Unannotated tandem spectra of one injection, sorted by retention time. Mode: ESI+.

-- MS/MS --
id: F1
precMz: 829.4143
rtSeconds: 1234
mz | rel. int.
:-: | :-:
270.985 | 3
329.027 | 6
575.188 | 4
581.234 | 3
829.413 | 100

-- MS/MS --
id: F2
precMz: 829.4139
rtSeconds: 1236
mz | rel. int.
:-: | :-:
198.965 | 2
228.975 | 2
270.986 | 3
329.028 | 4
575.189 | 2
581.235 | 2
829.413 | 100

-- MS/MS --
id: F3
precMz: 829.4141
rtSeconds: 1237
mz | rel. int.
:-: | :-:
198.964 | 2
270.986 | 2
286.982 | 2
329.028 | 3
575.189 | 3
581.236 | 2
607.434 | 2
829.414 | 100

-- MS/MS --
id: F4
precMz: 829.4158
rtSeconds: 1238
mz | rel. int.
:-: | :-:
198.966 | 3
270.986 | 2
329.027 | 5
575.190 | 3
581.236 | 3
607.433 | 9
829.414 | 100

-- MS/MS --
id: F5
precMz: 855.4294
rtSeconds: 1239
mz | rel. int.
:-: | :-:
329.028 | 5
577.204 | 3
855.429 | 100

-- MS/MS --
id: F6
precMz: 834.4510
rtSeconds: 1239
mz | rel. int.
:-: | :-:
347.218 | 6
375.252 | 7
376.255 | 4
573.233 | 4
607.433 | 100
608.436 | 42
609.439 | 8
832.420 | 5
834.450 | 9

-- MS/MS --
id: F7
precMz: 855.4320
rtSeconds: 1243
mz | rel. int.
:-: | :-:
168.955 | 1
198.965 | 2
270.986 | 2
286.981 | 2
329.028 | 4
577.205 | 2
605.236 | 2
855.430 | 100

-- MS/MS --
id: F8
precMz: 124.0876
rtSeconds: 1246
mz | rel. int.
:-: | :-:
83.060 | 5
107.073 | 2
122.097 | 29
124.087 | 100

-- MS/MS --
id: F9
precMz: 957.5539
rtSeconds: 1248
mz | rel. int.
:-: | :-:
655.328 | 2
957.554 | 100

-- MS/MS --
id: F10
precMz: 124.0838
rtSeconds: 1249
mz | rel. int.
:-: | :-:
83.060 | 6
106.065 | 3
122.096 | 38
124.087 | 100

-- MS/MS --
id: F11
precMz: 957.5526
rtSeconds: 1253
mz | rel. int.
:-: | :-:
67.054 | 1
69.034 | 1
73.028 | 1
85.028 | 2
91.055 | 1
97.029 | 3
655.330 | 2
656.334 | 1
705.348 | 1
957.554 | 100

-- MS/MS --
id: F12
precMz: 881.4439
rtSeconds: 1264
mz | rel. int.
:-: | :-:
90.977 | 5
329.029 | 6
881.445 | 100

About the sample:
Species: Pseudo-nitzschia multistriata
Mass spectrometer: Bruker Daltonics maXis series
Medium: artificial sea water
Material: cell pellet endo-metabolites
Dataset: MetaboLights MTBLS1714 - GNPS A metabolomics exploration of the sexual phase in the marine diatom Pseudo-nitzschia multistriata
